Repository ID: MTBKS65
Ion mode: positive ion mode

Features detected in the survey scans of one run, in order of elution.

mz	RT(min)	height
235.176	16.44	4.5e4
810.398	16.48	4.9e4
448.193	16.48	4.8e4
355.102	16.61	3.5e5
355.099	16.61	6.7e4
355.094	16.61	4.9e4
379.038	16.72	5.3e4
540.612	16.83	4.2e4
1123.676	16.95	5.4e4
205.096	17.01	2.8e5
205.094	17.01	5.6e4
205.097	17.04	5.4e5
205.095	17.04	1.1e5
246.124	17.07	3.5e5
246.122	17.07	9.8e4
246.119	17.07	5.7e4
857.248	17.11	1.8e5
653.158	17.14	3.3e5
670.184	17.14	1.1e5
637.223	17.14	5.9e4
653.130	17.14	4.1e4
483.121	17.23	1.5e5
544.014	17.23	6.1e4
1057.341	17.23	4.2e4
466.095	17.27	6.6e5
369.111	17.27	5.4e5
817.172	17.27	2.0e5
449.068	17.27	1.1e5
369.108	17.27	1.1e5
369.102	17.27	9.7e4
914.156	17.27	8.4e4
931.182	17.27	6.7e4
834.199	17.27	6.1e4
817.156	17.27	3.7e4
266.232	17.51	4.6e4
420.149	17.51	4.6e4
566.207	17.56	2.3e5
351.166	17.60	8.4e4
702.296	17.66	1.9e5
685.270	17.66	6.9e4
290.150	17.66	5.5e4
374.144	17.66	4.6e4
713.228	17.66	4.3e4
1124.680	17.69	4.4e4
876.259	17.72	4.8e4
469.353	17.88	4.6e4
376.029	18.10	6.4e4
810.398	18.10	4.7e4
236.184	18.14	5.8e4
344.133	18.17	8.2e4
1123.676	18.17	5.2e4
404.155	18.20	1.7e5
386.050	18.20	1.3e5
339.107	18.34	6.5e4
355.102	18.37	8.1e4
318.156	18.42	1.6e6
319.159	18.42	3.4e5
318.153	18.42	3.1e5
318.149	18.42	3.1e5
235.180	18.42	2.8e5
527.126	18.47	5.8e4
540.612	18.47	4.4e4
876.259	18.50	4.6e4
700.281	18.59	3.3e5
266.232	18.59	5.1e4
700.250	18.59	4.8e4
513.131	18.70	1.1e5
479.077	18.70	1.0e5
399.122	18.73	7.5e5
496.105	18.73	7.1e5
877.194	18.73	1.9e5
974.176	18.73	1.3e5
399.118	18.73	1.3e5
399.111	18.73	1.1e5
991.203	18.73	7.2e4
1087.352	18.73	5.9e4
374.144	18.77	5.1e4
470.104	18.86	4.7e5
379.038	18.86	5.6e4
457.125	18.86	4.5e4
235.179	18.91	7.6e4
457.127	18.94	8.1e4
387.128	18.94	5.1e4
469.353	18.94	3.8e4
613.126	18.97	3.2e5
540.611	19.03	4.0e4
332.171	19.06	1.7e5
358.095	19.06	3.8e4
633.202	19.10	9.2e4
874.298	19.10	4.1e4
663.212	19.18	1.0e5
904.308	19.18	4.9e4
570.217	19.28	4.3e4
538.191	19.32	5.2e4
556.105	19.36	1.3e6
404.155	19.36	2.8e5
790.276	19.36	9.3e4
225.076	19.36	5.6e4
404.151	19.36	4.0e4
1123.676	19.40	7.1e4
